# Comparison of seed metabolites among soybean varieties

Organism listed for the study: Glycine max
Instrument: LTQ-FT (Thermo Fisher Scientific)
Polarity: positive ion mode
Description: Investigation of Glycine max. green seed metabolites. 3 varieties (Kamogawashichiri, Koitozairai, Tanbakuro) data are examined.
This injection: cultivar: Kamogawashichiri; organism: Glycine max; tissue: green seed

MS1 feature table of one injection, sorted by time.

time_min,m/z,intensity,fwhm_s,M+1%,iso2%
40.30,713.513,1.0e3,31,-,-
40.30,1141.620,8.2e2,26,-,-
40.34,817.513,1.6e3,78,-,-
40.34,740.535,1.2e3,125,-,-
40.38,1124.712,2.0e3,54,-,-
40.38,1123.760,9.7e2,44,-,-
40.43,378.016,2.1e3,21,-,-
40.43,850.544,1.8e3,97,-,-
40.43,726.529,8.5e2,23,-,-
40.47,1103.756,8.4e2,21,-,-
40.51,701.495,1.2e3,34,-,-
40.51,742.538,1.1e3,46,-,-
40.51,611.288,1.0e3,16,-,-
40.51,380.021,1.0e3,24,-,-
40.55,378.039,2.9e3,27,-,-
40.55,1102.646,1.1e3,47,-,-
40.55,1123.623,1.0e3,39,-,-
40.60,686.484,1.9e3,64,-,-
40.60,707.500,1.5e3,61,-,-
40.60,1119.601,1.2e3,18,-,-
40.60,1123.594,1.2e3,117,-,-
40.60,626.280,9.7e2,46,-,-
40.60,1124.769,9.6e2,20,-,-
40.64,1118.579,8.6e2,23,-,-
40.64,724.442,8.6e2,20,-,-
40.69,609.243,1.2e3,25,-,-
40.69,1140.744,1.0e3,52,-,-
40.69,784.586,9.7e2,27,-,-
40.73,818.517,1.8e3,32,-,-
40.73,810.829,1.0e3,53,-,-
40.73,1119.555,8.6e2,33,-,-
40.81,517.337,8.1e3,12,33,-
40.81,499.327,7.2e3,12,49,-
40.81,376.048,1.4e3,64,-,-
40.81,1101.643,1.2e3,16,-,-
40.81,855.505,1.2e3,25,-,-
40.85,260.165,4.8e3,9,-,-
40.85,293.211,3.0e3,20,-,-
40.85,541.282,2.3e3,61,-,-
40.85,304.634,1.6e3,256,-,-
40.85,534.345,1.1e3,11,-,-
40.89,520.366,3.5e3,20,-,-
40.89,454.279,1.5e3,15,-,-
40.89,1118.862,1.1e3,20,-,-
40.89,454.307,1.0e3,11,-,-
40.89,571.472,1.0e3,72,-,-
40.92,1229.818,2.0e3,17,-,-
40.92,520.272,1.5e3,15,-,-
40.92,308.001,1.4e3,20,-,-
40.92,1132.702,1.2e3,20,98,-
40.92,1139.568,1.2e3,121,65,-
40.96,1226.798,6.7e3,22,73,-
40.96,260.175,2.3e3,20,-,-
40.96,521.306,2.1e3,22,-,-
40.96,1257.840,2.0e3,13,-,-
40.96,1119.647,1.4e3,124,-,-
40.96,1140.617,1.3e3,55,-,-
40.96,1142.661,1.2e3,51,-,-
40.99,1039.671,7.8e3,15,56,-
40.99,260.168,7.3e3,17,19,-
40.99,260.170,5.2e3,13,27,-
40.99,521.371,3.4e3,22,-,-
40.99,1119.692,2.7e3,27,68,-
40.99,260.157,2.5e3,17,26,-
40.99,377.041,2.3e3,111,-,-
40.99,260.667,2.2e3,20,-,-
40.99,260.159,2.2e3,22,30,-
40.99,173.444,1.9e3,10,-,-
40.99,454.300,1.5e3,20,-,-
40.99,810.395,9.4e2,20,-,-
41.02,260.172,5.6e3,13,23,-
41.02,260.161,2.3e3,22,-,-
41.02,520.387,2.0e3,20,-,-
41.02,260.177,1.9e3,15,-,-
41.02,787.604,1.7e3,71,-,-
41.02,1140.703,1.3e3,22,-,-
41.02,260.179,1.0e3,15,-,-
41.06,1228.812,3.7e3,20,-,-
41.06,378.016,2.1e3,35,-,-
41.06,1139.741,1.6e3,70,-,-
41.06,833.567,8.9e2,58,-,-
41.06,1226.752,8.5e2,27,-,-
41.10,520.370,3.6e3,22,-,-
41.10,376.019,1.8e3,45,-,-
41.10,378.008,9.2e2,20,-,-
41.10,810.348,8.6e2,32,-,-
41.13,377.043,1.7e3,16,-,-
41.13,756.570,1.3e3,65,-,-
41.13,810.895,1.1e3,39,-,-
41.17,376.011,9.3e2,52,-,-
41.17,405.197,9.1e2,45,-,-
41.21,571.472,1.2e3,107,-,-
41.21,551.357,8.8e2,15,-,-
41.25,685.481,3.5e3,314,-,-
41.25,378.015,2.1e3,37,-,-
41.25,855.502,1.3e3,50,-,-
41.25,609.229,1.3e3,98,-,-
41.25,1102.795,1.2e3,29,-,-
41.25,559.353,1.1e3,29,-,-
41.25,1119.630,9.3e2,16,-,-
41.25,551.331,9.1e2,24,-,-
41.29,711.517,9.5e2,26,-,-
41.34,236.184,2.7e3,35,-,-
41.34,1139.699,1.7e3,113,-,-
41.34,1102.832,8.1e2,14,-,-
41.38,540.947,3.6e3,32,-,-
41.38,1118.551,1.1e3,30,-,-
41.43,709.481,8.3e3,495,55,-
41.43,378.044,1.1e3,69,-,-
41.48,716.523,1.9e3,105,-,-
41.48,376.019,1.8e3,30,-,-
41.48,609.267,1.8e3,78,-,-
41.48,810.893,1.1e3,30,-,-
41.52,833.518,6.3e3,196,52,-
41.52,449.266,3.9e3,49,-,-
41.52,601.425,2.0e3,40,61,-
41.52,517.338,1.5e3,11,-,-
41.52,707.416,1.5e3,180,-,-
41.52,466.293,1.3e3,46,-,-
41.52,724.456,1.0e3,33,-,-
41.52,833.472,9.6e2,40,-,-
41.57,724.492,4.5e3,156,57,-
41.57,626.280,1.1e3,25,-,-
41.61,707.398,1.5e3,168,-,-
41.61,703.510,1.1e3,46,-,-
41.61,1119.598,9.2e2,38,-,-
41.61,1101.829,9.2e2,63,-,-
41.66,1494.618,1.6e3,38,-,-
41.66,711.459,8.3e2,61,-,-
41.70,755.567,2.4e3,100,-,-
41.70,709.500,1.3e3,290,-,-
41.70,449.271,1.2e3,27,-,-
41.70,780.570,1.1e3,43,-,-
41.70,1124.556,1.0e3,41,-,-
41.70,449.253,8.9e2,46,-,-
41.70,235.189,8.7e2,55,-,-
41.75,378.016,2.0e3,22,-,-
41.75,700.490,1.9e3,51,-,-
41.75,1123.735,1.5e3,43,-,-
41.75,1132.706,1.4e3,37,95,-
41.75,1123.596,1.3e3,43,67,-
41.75,1121.735,1.2e3,25,-,-
41.75,1120.778,1.1e3,30,-,-
41.75,742.539,1.0e3,45,-,-
41.75,711.518,9.0e2,27,-,-
41.75,1124.766,8.5e2,79,-,-
41.75,810.394,8.3e2,22,-,-
41.75,810.829,8.0e2,30,-,-
41.79,810.372,1.7e3,130,-,-
41.79,450.270,1.6e3,41,-,-
41.79,780.530,1.0e3,22,-,-
41.79,810.851,9.5e2,56,-,-
41.84,708.468,6.9e3,427,-,-
41.84,380.027,8.5e2,78,-,-
41.89,236.184,3.3e3,91,-,-
41.89,834.540,2.1e3,80,-,-
41.89,1124.710,1.9e3,27,-,-
41.89,811.920,1.8e3,45,-,-
41.89,433.235,1.7e3,14,-,-
41.89,376.048,1.4e3,117,-,-
41.89,1142.660,1.3e3,53,-,-
41.89,708.402,1.1e3,56,-,-
41.89,708.487,1.0e3,26,-,-
41.93,726.508,3.6e3,117,-,-
41.93,540.947,3.4e3,53,52,-
41.93,1123.762,1.4e3,83,-,-
41.98,683.464,3.0e3,326,-,-
41.98,707.476,1.4e3,26,-,-
41.98,729.525,1.1e3,21,-,-
41.98,833.544,1.1e3,29,-,-
42.02,711.496,5.1e3,773,-,-
42.02,686.521,2.3e3,49,-,-
42.02,817.514,2.1e3,81,-,-
42.07,934.647,2.1e3,76,-,-
42.07,708.436,1.3e3,111,-,-
42.07,725.512,1.0e3,43,-,-
42.15,378.040,2.7e3,76,-,-
42.15,378.016,1.9e3,23,-,-
42.15,1139.567,1.1e3,43,-,-
42.19,1101.637,1.4e3,28,-,-
42.19,391.288,1.2e3,36,-,-
42.24,520.350,8.1e3,32,48,25
42.24,540.612,4.8e3,39,-,-
42.24,260.166,2.8e3,20,44,-
42.24,260.168,2.4e3,22,51,-
42.24,520.368,2.2e3,30,-,-
42.24,1140.746,1.5e3,46,-,-
42.24,249.206,1.2e3,41,-,-
42.28,521.363,3.0e3,25,-,-
42.28,376.019,1.9e3,22,-,-
42.28,260.171,1.4e3,13,-,-
42.28,1140.706,1.3e3,73,-,-
42.28,521.372,1.3e3,20,-,-
42.28,687.523,8.9e2,33,-,-
42.28,260.173,8.6e2,15,-,-
42.32,1141.659,3.7e3,155,-,-
42.32,1226.798,3.1e3,25,87,69
42.32,266.233,2.0e3,22,-,-
42.32,756.572,1.1e3,30,-,-
42.36,787.605,1.3e3,28,-,-
